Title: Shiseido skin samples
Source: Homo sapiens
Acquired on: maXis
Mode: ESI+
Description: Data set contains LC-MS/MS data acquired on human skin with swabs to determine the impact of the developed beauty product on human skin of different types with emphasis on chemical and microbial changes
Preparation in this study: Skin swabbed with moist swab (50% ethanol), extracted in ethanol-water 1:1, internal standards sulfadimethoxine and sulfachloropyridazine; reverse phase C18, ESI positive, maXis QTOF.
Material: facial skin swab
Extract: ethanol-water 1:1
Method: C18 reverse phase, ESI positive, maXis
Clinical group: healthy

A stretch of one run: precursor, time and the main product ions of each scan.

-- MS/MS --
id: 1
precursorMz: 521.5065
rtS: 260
m/e  I
194.9150  19
237.0534  18
261.8681  17
320.9189  17
333.8304  21
339.9668  19
359.8800  16
395.9830  17
407.4421  16
444.7405  23
451.5224  19
498.4818  28
498.9709  20
500.8017  16
507.4944  100
508.4956  34
516.5135  31
519.3259  30

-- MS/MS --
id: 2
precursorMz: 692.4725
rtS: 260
m/e  I
168.0959  8
183.1149  8
207.1409  9
312.1667  8
350.0715  8
414.4154  8
445.2730  8
449.8422  9
497.8077  22
498.8091  12
506.8067  10
530.1628  8
531.1831  8
569.1172  8
569.3147  9
587.7509  8
652.7726  10
692.4807  100

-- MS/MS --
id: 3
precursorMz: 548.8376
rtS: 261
m/e  I
89.0599  60
101.0551  45
103.0775  100
147.0967  46
148.1008  77
241.1385  63
243.1287  39
272.6986  43
290.6910  50
308.3749  59
340.1638  46
494.5628  45
510.0221  43
524.3619  42
525.1671  69
529.1692  76
546.3001  41
547.3049  58

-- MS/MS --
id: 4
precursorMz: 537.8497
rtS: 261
m/e  I
89.0595  42
103.0729  63
133.0847  73
177.1125  19
184.9409  25
185.9457  23
202.1102  28
258.0989  21
364.7741  22
379.0346  18
388.8103  18
421.2447  20
421.8946  18
491.2358  18
494.9721  18
535.3271  23
536.2827  25
536.3195  100

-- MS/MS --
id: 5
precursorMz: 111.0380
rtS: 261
m/e  I
74.9753  39
88.0238  95
91.0248  46
97.0301  100
100.0336  35
101.9881  17
108.0127  46

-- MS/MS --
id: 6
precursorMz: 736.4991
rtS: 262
m/e  I
117.0889  29
119.0633  13
179.0246  17
220.0151  11
223.0667  17
281.0227  12
295.0574  12
325.1494  14
344.8548  13
516.7861  19
520.1629  11
534.2755  12
543.8182  12
570.9830  12
586.1453  13
696.0833  14
703.7278  17
736.5084  100

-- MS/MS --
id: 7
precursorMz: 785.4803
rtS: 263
m/e  I
83.0470  4
222.0767  4
273.1292  3
287.0373  3
339.0845  4
363.1133  3
388.2355  5
429.1381  4
544.2730  3
598.0905  4
611.7786  3
627.5164  4
677.2404  4
756.1997  4
762.1990  3
764.6890  5
783.5194  4
785.4861  100

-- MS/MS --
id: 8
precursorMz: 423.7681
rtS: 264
m/e  I
103.0757  100
107.0880  28
131.1122  21
177.1121  46
183.0271  24
221.1357  21
233.1399  29
235.1616  25
275.1606  24
287.1112  21
288.9180  23
292.9944  25
329.3778  28
337.1257  26
387.8788  24
392.8225  23
398.2393  29
423.7701  30

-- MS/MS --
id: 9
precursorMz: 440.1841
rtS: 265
m/e  I
123.1141  9
177.0061  13
204.9992  7
214.9847  10
217.1603  10
227.1770  8
232.9934  27
235.1655  7
241.0051  7
255.9181  8
275.0102  16
293.0217  6
311.0349  8
367.0193  19
409.0271  14
431.1789  20
431.6931  20
440.1883  100

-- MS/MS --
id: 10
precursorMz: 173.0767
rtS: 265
m/e  I
130.0361  15
150.1126  13
156.9704  19
173.0783  100

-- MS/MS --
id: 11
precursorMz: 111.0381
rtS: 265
m/e  I
88.0254  33
90.5268  100
98.5116  31
98.8848  31
99.0118  34
99.5124  25
99.5299  24
107.3547  9
107.5139  11
108.5356  42

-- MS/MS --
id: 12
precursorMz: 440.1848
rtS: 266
m/e  I
103.0718  5
170.9945  13
186.9894  7
214.9858  13
215.0074  6
217.1601  6
232.9981  10
293.0141  6
318.2220  6
349.0072  6
367.0154  13
391.0255  9
409.0317  9
431.1863  22
431.3610  5
431.6851  15
436.3099  6
440.1893  100

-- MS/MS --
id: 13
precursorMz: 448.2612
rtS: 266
m/e  I
175.1053  22
177.1002  14
185.0474  17
199.0920  18
210.1145  15
257.1292  14
271.9259  15
293.3227  15
311.1060  16
315.1807  16
331.3569  17
383.2559  16
393.9162  16
431.1750  14
440.1812  29
444.3798  16
445.2557  15
448.2655  100

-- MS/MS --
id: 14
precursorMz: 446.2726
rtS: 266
m/e  I
89.0595  19
103.0741  100
117.0910  22
147.1004  18
161.1179  14
185.0108  15
191.1203  21
209.1309  13
221.1364  21
257.1340  15
368.8361  18
393.0525  19
401.0560  15
403.2238  14
414.5081  19
424.1981  13
432.9427  16
440.1738  19

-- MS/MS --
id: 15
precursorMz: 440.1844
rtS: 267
m/e  I
89.0580  16
158.9986  16
161.1514  16
175.1487  17
185.0086  16
207.1531  17
275.0053  15
311.0253  15
350.1733  22
370.2393  19
389.8584  15
402.8753  15
422.2317  18
427.0373  14
429.7407  19
431.1820  24
431.6969  16
440.1907  100

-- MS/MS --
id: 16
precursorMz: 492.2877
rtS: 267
m/e  I
89.0621  30
103.0739  100
131.0678  27
133.0842  74
140.0881  24
147.0993  79
159.1203  34
160.0901  29
177.1138  52
195.1612  28
238.1543  35
257.1302  27
271.1504  44
329.1932  25
354.8912  26
399.3554  28
480.8042  24
489.2826  82

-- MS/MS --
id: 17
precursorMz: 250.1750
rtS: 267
m/e  I
155.0132  15
191.0557  3
194.0365  7
198.9219  14
213.9239  16
231.9241  16
235.1062  14
250.1784  100

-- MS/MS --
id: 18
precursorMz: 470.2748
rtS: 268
m/e  I
87.0501  16
89.0572  21
103.0746  74
117.0922  27
129.0893  19
161.1135  27
218.1254  21
241.1544  20
243.1255  19
250.1857  16
254.0098  18
267.1592  25
297.0398  18
307.8840  16
317.2495  16
436.7968  16
467.8057  23
470.2720  100

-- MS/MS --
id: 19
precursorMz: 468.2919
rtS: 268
m/e  I
103.0761  70
117.0884  52
135.1057  56
147.1023  100
151.0868  55
153.0658  49
157.0146  50
175.1333  48
177.1094  78
246.1403  46
253.1605  57
263.1934  57
316.8356  47
331.3734  56
341.2210  47
369.8715  64
379.8872  46
392.8266  62

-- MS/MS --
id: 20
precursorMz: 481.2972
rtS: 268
m/e  I
90.0634  38
101.0634  45
103.0760  100
117.0906  89
135.0891  41
158.0949  45
175.1309  36
177.1157  43
191.1249  40
236.1573  38
242.8965  48
271.1517  47
303.8350  38
364.8213  44
374.8015  39
428.8657  48
453.8453  42
464.8900  57

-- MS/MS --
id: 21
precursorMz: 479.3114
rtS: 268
m/e  I
103.0746  100
117.0980  19
133.0865  44
137.0537  18
147.0988  46
147.1210  22
168.1077  18
191.1308  29
204.1084  16
209.1413  17
261.1368  16
265.1533  20
290.1750  23
334.3511  15
363.2863  19
384.8227  16
403.8859  21
426.8306  21

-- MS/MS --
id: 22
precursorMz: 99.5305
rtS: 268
m/e  I
78.9959  21
79.0172  32
80.9415  31
87.0013  47
88.0226  100
91.0257  41
97.0272  27

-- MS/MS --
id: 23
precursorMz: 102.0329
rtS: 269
m/e  I
84.9595  96
88.0235  40
97.0277  100

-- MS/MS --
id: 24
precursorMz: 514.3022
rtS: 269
m/e  I
103.0743  19
131.1015  6
147.1030  19
161.1140  11
162.1049  7
177.1105  18
227.1211  8
246.1447  12
252.1131  7
275.1638  7
307.1606  7
319.8569  8
336.1438  7
362.8211  7
371.8798  6
511.8083  10
512.3253  15
514.3040  100

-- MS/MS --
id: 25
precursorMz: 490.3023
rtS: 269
m/e  I
103.0738  100
117.0913  83
133.0867  99
147.1000  45
177.1094  81
188.1030  45
191.1331  40
207.0524  59
209.1377  38
231.1283  41
246.1449  53
282.8832  37
300.9028  39
319.3962  37
350.8732  38
362.2525  39
384.2479  37
460.0752  45

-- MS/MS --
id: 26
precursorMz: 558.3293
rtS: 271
m/e  I
103.0757  48
117.0938  12
118.0830  17
133.0915  12
146.0986  13
147.1028  46
177.1118  14
183.0956  8
185.0761  7
192.1274  7
217.1462  13
288.8917  9
309.1944  7
407.8229  9
476.8148  10
555.8459  25
556.3299  13
558.3319  100

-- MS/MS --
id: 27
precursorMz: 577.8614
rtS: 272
m/e  I
103.0738  42
117.0896  36
131.1080  29
143.0822  24
147.0991  100
177.1079  23
207.0486  22
216.0114  23
405.2139  27
439.1976  26
479.8233  30
480.1696  31
512.6718  24
517.3005  24
535.5409  28
544.3775  26
548.8976  22
577.8594  81

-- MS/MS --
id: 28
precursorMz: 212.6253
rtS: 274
m/e  I
83.0076  23
149.9375  24
174.1139  23
180.1017  30
184.1707  25
192.1121  45
194.0286  8
194.9933  15
195.1234  16
197.2011  20
201.1176  90
201.2129  11
209.9523  17
210.1214  100
210.8298  7

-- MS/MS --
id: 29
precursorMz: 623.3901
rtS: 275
m/e  I
89.0609  4
103.0731  4
108.0435  3
128.0701  4
134.0839  3
163.0772  4
176.0325  3
236.2358  3
279.1698  4
338.6642  3
362.8710  4
391.7901  4
412.7996  3
459.8280  3
620.3877  3
621.3845  9
621.8796  5
623.3992  100

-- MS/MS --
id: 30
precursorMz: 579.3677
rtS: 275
m/e  I
133.0803  4
134.9866  5
173.9895  4
177.1215  3
301.0844  3
306.3393  4
346.3329  6
438.8124  4
444.7805  4
452.8323  8
474.8984  3
480.9225  4
487.7492  4
493.0270  4
502.4545  4
515.6185  4
555.7764  6
579.3687  100

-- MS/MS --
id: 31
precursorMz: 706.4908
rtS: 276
m/e  I
133.0866  11
147.0945  10
173.1080  12
189.1072  10
275.1284  11
281.0936  13
442.7831  13
447.4184  12
528.3635  12
531.0198  12
543.7868  11
568.7334  10
631.4118  11
636.1058  9
658.7576  10
666.0038  9
704.2654  12
706.4973  100

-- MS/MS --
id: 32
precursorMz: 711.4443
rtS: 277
m/e  I
83.0470  2
103.0742  4
133.0848  3
147.0973  3
336.6859  4
352.2260  3
486.8279  3
565.1484  3
581.1047  3
604.1907  3
617.3737  2
636.9619  3
672.7020  3
679.4610  3
708.6785  3
709.0289  3
709.9313  3
711.4510  100

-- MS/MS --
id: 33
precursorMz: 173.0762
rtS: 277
m/e  I
102.0616  14
148.0480  12
169.2124  2
173.0779  100

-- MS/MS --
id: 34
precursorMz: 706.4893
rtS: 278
m/e  I
198.0511  17
230.1249  23
263.1711  26
307.2726  23
348.1862  16
365.2758  97
410.8088  19
440.8096  22
453.0019  19
505.8781  23
567.0946  16
574.0347  26
613.3105  20
628.7590  18
634.5571  26
666.8790  17
702.7478  20
706.4926  100

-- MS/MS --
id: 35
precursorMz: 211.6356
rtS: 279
m/e  I
98.0885  18
153.0059  5
175.9321  8
191.1220  41
200.1279  100
201.1424  60
204.1071  21
209.1342  68

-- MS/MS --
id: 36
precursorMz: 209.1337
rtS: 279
m/e  I
89.0623  34
123.1139  27
200.1283  49
209.1349  100

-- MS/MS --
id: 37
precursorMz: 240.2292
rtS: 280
m/e  I
133.0902  10
145.0220  6
163.1121  8
174.9267  10
183.1763  6
218.0816  9
240.2310  100

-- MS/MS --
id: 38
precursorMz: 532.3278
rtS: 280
m/e  I
87.0875  28
103.0729  100
117.0971  31
129.0907  32
133.0854  58
147.1042  43
158.0902  33
161.1146  34
177.1138  98
194.1197  31
249.9361  23
306.3474  24
341.2054  23
345.1801  24
373.2204  26
406.2140  24
507.4950  41
529.2888  31

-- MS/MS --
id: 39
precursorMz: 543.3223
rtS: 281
m/e  I
103.0767  28
117.0914  15
118.0959  7
133.0846  19
147.1012  17
178.1185  4
191.1242  9
202.1193  7
224.1286  4
275.1994  5
299.1775  4
386.1222  5
462.2797  4
511.0150  5
540.3083  7
540.8419  19
541.3476  13
543.3264  100

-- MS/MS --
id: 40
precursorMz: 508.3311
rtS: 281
m/e  I
89.0602  16
103.0743  100
117.0918  75
133.0855  58
147.1006  65
148.1045  21
161.1173  15
164.9647  14
175.1306  16
177.1176  15
191.1291  17
221.1354  24
294.6945  17
332.8826  21
343.2056  14
355.2412  14
375.1828  17
469.3193  14

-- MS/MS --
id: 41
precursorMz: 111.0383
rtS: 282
m/e  I
75.0000  16
81.5199  30
90.5249  41
95.1363  15
98.5137  100
99.5305  48
102.0334  25
108.3948  8
108.5346  18
108.6107  12
108.6852  15

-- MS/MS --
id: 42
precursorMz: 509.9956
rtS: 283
m/e  I
103.0780  61
147.0883  31
177.1115  50
248.1054  40
283.8903  35
330.9663  31
386.9857  35
395.4851  55
402.9528  30
431.0686  36
490.7431  28
493.4023  36
498.4961  66
499.1242  30
507.4962  100
507.9502  39
508.0031  64
508.2669  37

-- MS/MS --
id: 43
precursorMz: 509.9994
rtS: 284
m/e  I
103.0726  37
133.0850  48
174.0712  29
175.1309  24
248.9183  18
313.6901  19
328.1912  19
374.2318  18
386.3400  26
400.0116  20
417.1108  23
451.7896  20
452.5263  23
496.4197  24
498.5007  100
498.9995  21
507.4925  61
507.9990  34

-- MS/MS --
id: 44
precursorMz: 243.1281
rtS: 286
m/e  I
176.9550  15
194.9047  4
207.0248  9
216.1148  25
220.9646  11
221.0821  17
222.0128  26
223.7817  31
224.0356  8
225.9763  7
232.1341  40
232.2647  7
232.9283  42
234.1212  100
237.9747  14
240.0208  26
243.1252  16

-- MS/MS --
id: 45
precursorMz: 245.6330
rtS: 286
m/e  I
89.0230  29
121.0763  36
133.1090  7
184.1535  27
196.1040  26
196.9022  7
203.9975  27
224.2473  42
232.1254  50
234.1262  100
236.9286  33
244.1287  24

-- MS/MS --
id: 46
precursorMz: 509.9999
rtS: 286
m/e  I
103.0753  39
107.0648  25
124.0797  22
142.8491  23
184.0685  22
187.0215  23
239.1422  26
304.2043  25
359.8914  21
414.5102  22
444.8683  22
449.7003  23
471.3265  27
479.6721  22
498.4896  100
499.9106  22
507.5047  70
507.9913  23

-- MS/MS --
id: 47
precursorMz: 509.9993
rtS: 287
m/e  I
95.0075  17
137.0601  17
175.1304  17
204.9902  15
254.9695  17
268.1524  17
348.9780  16
426.1474  18
443.0878  19
473.4975  16
484.6900  17
493.8140  17
498.4934  81
501.0349  17
503.6519  19
507.4948  100
508.2254  18
508.3027  18

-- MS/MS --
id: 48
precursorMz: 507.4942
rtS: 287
m/e  I
103.0747  40
117.0911  22
132.0755  19
274.8864  20
290.9071  19
304.1806  22
321.8849  21
322.8445  18
350.9677  22
387.7963  19
395.4741  22
434.9889  20
442.4960  27
464.9086  19
486.9669  21
498.4939  40
505.3357  32
507.5014  100

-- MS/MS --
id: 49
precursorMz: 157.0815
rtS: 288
m/e  I
120.9759  10
124.9708  6
157.0827  100

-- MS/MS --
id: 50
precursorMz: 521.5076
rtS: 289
m/e  I
133.0943  18
177.1133  18
192.1372  17
267.1436  18
270.9209  19
323.3853  28
357.8698  19
360.6753  30
369.2566  23
372.8136  22
451.4946  29
454.9485  17
498.4975  27
498.9916  34
507.4911  100
508.4954  19
517.5004  18
519.3295  51

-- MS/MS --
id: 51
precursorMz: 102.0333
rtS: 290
m/e  I
81.0159  24
88.0213  100
97.0279  24
100.0318  18

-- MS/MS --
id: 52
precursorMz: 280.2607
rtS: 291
m/e  I
149.0295  10
157.9232  10
204.0067  3
207.0586  12
221.1345  6
234.1493  3
235.2427  10
237.2212  6
245.0707  6
259.1342  9
260.9308  6
262.2498  4
280.2599  100

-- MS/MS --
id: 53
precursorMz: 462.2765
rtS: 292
m/e  I
89.0591  7
103.0722  11
117.0908  18
133.0863  15
147.1013  22
191.1244  9
195.0929  7
231.1555  6
236.1592  6
249.1655  7
273.1574  8
282.1729  9
294.2023  6
368.8779  6
387.2317  6
459.2923  10
459.7771  11
462.2820  100

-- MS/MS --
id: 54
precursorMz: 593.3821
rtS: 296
m/e  I
101.0606  66
133.0840  75
162.1200  51
235.1400  50
251.0791  63
265.1933  53
275.1632  63
281.1718  53
297.1739  68
437.8462  65
473.2959  61
499.8459  77
528.8151  76
531.8021  60
573.0102  50
591.3434  100
591.3628  97
591.8786  94

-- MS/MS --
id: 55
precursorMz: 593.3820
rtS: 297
m/e  I
199.0909  54
209.0421  54
294.1160  76
303.3709  68
308.9053  90
332.8015  100
345.1955  54
352.8700  54
371.1250  68
389.8499  69
434.0703  58
505.4893  66
532.1050  68
533.5385  64
548.8427  68
552.3215  90
558.7769  60
566.3085  71

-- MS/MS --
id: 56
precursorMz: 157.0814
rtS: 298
m/e  I
88.9540  13
133.9778  15
157.0828  100

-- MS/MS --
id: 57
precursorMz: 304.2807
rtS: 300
m/e  I
95.0836  9
186.9904  9
227.1962  5
239.2369  11
256.2612  8
263.1440  8
266.8817  12
268.2646  13
282.9171  5
286.2699  23
304.2803  100

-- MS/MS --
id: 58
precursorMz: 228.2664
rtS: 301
m/e  I
191.9491  1
228.2677  100

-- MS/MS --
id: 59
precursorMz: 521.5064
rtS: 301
m/e  I
89.0571  15
103.0770  24
121.0654  15
133.0868  30
167.0508  17
170.9816  16
246.9207  16
330.9255  18
365.2100  16
395.4799  15
395.9722  16
451.4982  18
496.9646  15
498.4898  32
507.4970  100
510.9799  17
511.0275  24
517.5012  20

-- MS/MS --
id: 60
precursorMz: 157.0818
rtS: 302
m/e  I
138.9914  6
139.0356  5
157.0820  100
